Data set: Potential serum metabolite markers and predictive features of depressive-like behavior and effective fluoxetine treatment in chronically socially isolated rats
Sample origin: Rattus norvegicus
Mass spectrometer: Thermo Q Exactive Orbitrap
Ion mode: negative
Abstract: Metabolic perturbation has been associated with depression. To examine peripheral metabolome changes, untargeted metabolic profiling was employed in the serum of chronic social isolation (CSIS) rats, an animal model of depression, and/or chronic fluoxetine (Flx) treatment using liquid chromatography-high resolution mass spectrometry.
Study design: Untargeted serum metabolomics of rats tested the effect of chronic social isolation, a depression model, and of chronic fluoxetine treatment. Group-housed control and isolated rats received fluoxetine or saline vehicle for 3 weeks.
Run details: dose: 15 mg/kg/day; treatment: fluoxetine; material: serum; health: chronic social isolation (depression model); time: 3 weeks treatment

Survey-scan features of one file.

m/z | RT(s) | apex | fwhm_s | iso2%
112.973 | 196 | 8.2e4 | 16 | -
510.998 | 196 | 6.3e4 | 13 | -
224.804 | 196 | 5.9e4 | 13 | -
287.023 | 196 | 5.3e4 | 19 | -
136.992 | 196 | 3.8e4 | 19 | -
744.310 | 196 | 3.4e4 | 13 | -
322.953 | 196 | 2.6e4 | 19 | -
218.960 | 196 | 1.5e4 | 23 | -
316.739 | 199 | 1.9e5 | 13 | -
417.140 | 199 | 8.3e4 | 13 | -
281.089 | 199 | 4.4e4 | 13 | -
204.013 | 199 | 2.3e4 | 16 | -
247.063 | 202 | 1.3e5 | 23 | -
182.031 | 202 | 7.0e4 | 36 | -
333.075 | 202 | 5.8e4 | 13 | -
71.014 | 206 | 4.3e5 | 13 | -
163.041 | 206 | 2.9e5 | 22 | -
75.009 | 209 | 5.4e5 | 16 | -
92.035 | 209 | 5.4e5 | 22 | -
498.289 | 209 | 5.3e5 | 16 | -
257.078 | 209 | 5.3e5 | 10 | -
164.052 | 209 | 5.0e5 | 13 | -
145.052 | 209 | 4.3e5 | 16 | -
117.057 | 209 | 3.3e5 | 16 | -
152.013 | 209 | 3.0e5 | 19 | -
79.956 | 209 | 2.9e5 | 16 | -
412.117 | 209 | 2.4e5 | 23 | -
164.036 | 209 | 2.1e5 | 10 | -
119.042 | 209 | 2.0e5 | 26 | -
72.993 | 209 | 2.0e5 | 16 | -
159.067 | 209 | 1.9e5 | 23 | -
174.078 | 209 | 1.8e5 | 19 | -
133.015 | 209 | 1.4e5 | 23 | -
579.390 | 209 | 1.4e5 | 19 | -
151.041 | 209 | 1.3e5 | 23 | -
258.062 | 209 | 1.2e5 | 10 | -
343.139 | 209 | 1.1e5 | 10 | -
173.083 | 209 | 1.1e5 | 29 | -
119.071 | 209 | 1.0e5 | 26 | -
175.062 | 209 | 9.3e4 | 16 | -
885.551 | 209 | 9.0e4 | 23 | -
130.931 | 209 | 8.8e4 | 16 | -
105.021 | 209 | 6.9e4 | 19 | -
183.005 | 209 | 6.4e4 | 26 | -
230.997 | 212 | 5.5e5 | 19 | -
199.073 | 212 | 5.1e5 | 10 | -
217.064 | 212 | 4.9e5 | 10 | -
91.004 | 212 | 4.7e5 | 39 | -
154.016 | 212 | 4.3e5 | 16 | -
216.961 | 212 | 4.3e5 | 13 | -
325.093 | 212 | 4.0e5 | 19 | -
89.021 | 212 | 3.9e5 | 16 | -
116.908 | 212 | 3.8e5 | 29 | -
253.035 | 212 | 3.0e5 | 23 | -
116.930 | 212 | 2.9e5 | 16 | -
131.036 | 212 | 2.9e5 | 13 | -
100.935 | 212 | 2.9e5 | 19 | -
83.025 | 212 | 2.8e5 | 16 | -
134.050 | 212 | 2.8e5 | 13 | -
138.057 | 212 | 2.6e5 | 19 | -
101.025 | 212 | 2.3e5 | 16 | -
403.197 | 212 | 2.3e5 | 13 | -
166.052 | 212 | 2.2e5 | 13 | -
178.052 | 212 | 2.1e5 | 16 | -
163.062 | 212 | 1.9e5 | 16 | -
311.168 | 212 | 1.9e5 | 16 | -
63.992 | 212 | 1.8e5 | 13 | -
203.057 | 212 | 1.7e5 | 19 | -
345.155 | 212 | 1.6e5 | 19 | -
593.369 | 212 | 1.6e5 | 13 | -
265.147 | 212 | 1.6e5 | 19 | -
131.073 | 212 | 1.5e5 | 19 | -
89.047 | 212 | 1.5e5 | 19 | -
205.036 | 212 | 1.5e5 | 22 | -
201.023 | 212 | 1.5e5 | 13 | -
113.026 | 212 | 1.4e5 | 16 | -
325.184 | 212 | 1.4e5 | 23 | -
92.026 | 212 | 1.3e5 | 13 | -
688.937 | 212 | 1.3e5 | 16 | -
108.023 | 212 | 1.1e5 | 13 | -
130.052 | 212 | 1.0e5 | 26 | -
89.035 | 212 | 9.5e4 | 22 | -
161.023 | 212 | 6.0e4 | 29 | -
162.983 | 212 | 5.7e4 | 39 | -
150.057 | 215 | 5.2e5 | 13 | -
171.984 | 215 | 5.0e5 | 13 | -
86.000 | 215 | 4.3e5 | 32 | -
267.072 | 215 | 4.2e5 | 10 | -
162.057 | 215 | 3.8e5 | 13 | -
100.005 | 215 | 3.7e5 | 10 | -
144.924 | 215 | 2.0e5 | 26 | -
99.010 | 215 | 1.6e5 | 16 | -
96.010 | 215 | 1.5e5 | 45 | -
155.875 | 215 | 1.4e5 | 16 | -
178.881 | 215 | 1.0e5 | 29 | -
198.023 | 215 | 9.8e4 | 19 | -
125.930 | 215 | 9.4e4 | 62 | -
407.029 | 218 | 4.4e5 | 10 | -
456.952 | 218 | 4.1e5 | 13 | -
134.896 | 218 | 4.0e5 | 19 | -
218.997 | 222 | 1.7e5 | 23 | -
287.058 | 222 | 1.5e5 | 13 | -
203.002 | 225 | 9.5e4 | 29 | -
160.898 | 225 | 8.5e4 | 13 | -
162.895 | 225 | 8.4e4 | 13 | -
135.028 | 225 | 2.3e4 | 20 | -
117.021 | 228 | 5.3e5 | 20 | -
185.023 | 228 | 5.2e5 | 13 | -
103.041 | 228 | 4.3e5 | 59 | -
149.047 | 228 | 2.1e5 | 16 | -
239.078 | 228 | 2.0e5 | 13 | -
187.020 | 228 | 1.7e5 | 13 | -
301.959 | 228 | 1.6e5 | 16 | -
116.037 | 228 | 1.5e5 | 16 | -
289.002 | 228 | 1.4e5 | 26 | -
197.809 | 228 | 9.2e4 | 13 | -
181.019 | 228 | 7.9e4 | 16 | -
269.088 | 228 | 7.9e4 | 10 | -
195.811 | 228 | 7.3e4 | 13 | -
98.026 | 228 | 6.2e4 | 13 | -
266.088 | 228 | 6.1e4 | 10 | -
252.036 | 228 | 3.0e4 | 20 | -
196.055 | 228 | 2.8e4 | 13 | -
247.008 | 228 | 2.0e4 | 13 | -
141.869 | 228 | 1.9e4 | 16 | -
121.006 | 228 | 1.5e4 | 26 | -
203.998 | 231 | 4.3e5 | 23 | -
230.013 | 231 | 2.7e5 | 26 | -
212.042 | 231 | 2.3e5 | 16 | -
132.869 | 231 | 2.2e5 | 36 | -
244.063 | 231 | 1.5e5 | 16 | -
190.019 | 231 | 1.1e5 | 23 | -
182.032 | 231 | 9.9e4 | 36 | -
144.068 | 231 | 9.4e4 | 16 | -
274.074 | 231 | 8.3e4 | 16 | -
74.025 | 231 | 7.6e4 | 16 | -
308.117 | 231 | 6.3e4 | 23 | -
251.052 | 231 | 5.1e4 | 13 | -
257.078 | 231 | 5.1e4 | 13 | -
233.013 | 231 | 4.4e4 | 23 | -
199.806 | 231 | 4.2e4 | 16 | -
253.014 | 231 | 3.6e4 | 10 | -
292.086 | 231 | 3.3e4 | 16 | -
170.047 | 231 | 3.2e4 | 13 | -
307.140 | 231 | 2.8e4 | 16 | -
237.037 | 231 | 2.5e4 | 13 | -
146.029 | 231 | 2.4e4 | 13 | -
135.030 | 231 | 2.3e4 | 49 | -
357.083 | 231 | 1.9e4 | 13 | -
205.994 | 231 | 1.9e4 | 13 | -
150.033 | 231 | 1.7e4 | 13 | -
293.124 | 231 | 1.6e4 | 42 | -
94.005 | 231 | 1.6e4 | 135 | -
190.073 | 231 | 1.5e4 | 36 | -
124.042 | 231 | 1.5e4 | 52 | -
118.017 | 231 | 1.3e4 | 49 | -
159.031 | 231 | 1.1e4 | 42 | -
277.074 | 235 | 2.4e5 | 23 | -
196.046 | 235 | 1.1e5 | 26 | -
124.985 | 235 | 7.8e4 | 20 | -
279.027 | 235 | 7.6e4 | 23 | -
214.881 | 235 | 7.6e4 | 16 | -
115.022 | 235 | 6.1e4 | 29 | -
320.073 | 235 | 4.5e4 | 13 | -
122.896 | 235 | 3.4e4 | 26 | -
173.027 | 235 | 3.3e4 | 20 | -
243.067 | 235 | 3.1e4 | 13 | -
330.077 | 235 | 3.0e4 | 13 | -
159.888 | 235 | 2.7e4 | 20 | -
314.109 | 235 | 2.1e4 | 13 | -
384.097 | 235 | 1.9e4 | 20 | -
267.082 | 235 | 1.7e4 | 13 | -
223.058 | 235 | 1.7e4 | 23 | -
226.057 | 235 | 1.6e4 | 26 | -
370.135 | 235 | 1.6e4 | 20 | -
215.104 | 235 | 1.5e4 | 16 | -
161.027 | 235 | 1.4e4 | 49 | -
314.991 | 235 | 1.4e4 | 13 | -
260.023 | 235 | 1.3e4 | 39 | -
275.113 | 235 | 1.2e4 | 13 | -
281.088 | 235 | 1.1e4 | 26 | -
127.016 | 235 | 1.1e4 | 36 | -
113.990 | 235 | 9.6e3 | 42 | -
186.046 | 238 | 3.5e5 | 20 | -
216.057 | 238 | 2.8e5 | 49 | -
202.073 | 238 | 1.2e5 | 13 | -
248.078 | 238 | 8.9e4 | 13 | -
307.084 | 238 | 7.3e4 | 20 | -
276.077 | 238 | 6.5e4 | 20 | -
85.030 | 238 | 6.4e4 | 16 | -
204.088 | 238 | 6.3e4 | 16 | -
248.922 | 238 | 5.5e4 | 20 | -
297.061 | 238 | 3.6e4 | 26 | -
201.058 | 238 | 3.5e4 | 39 | -
360.057 | 238 | 2.7e4 | 20 | -
886.553 | 238 | 2.5e4 | 39 | -
298.078 | 238 | 2.4e4 | 13 | -
231.068 | 238 | 2.4e4 | 49 | -
161.886 | 238 | 2.0e4 | 16 | -
140.987 | 238 | 1.9e4 | 49 | -
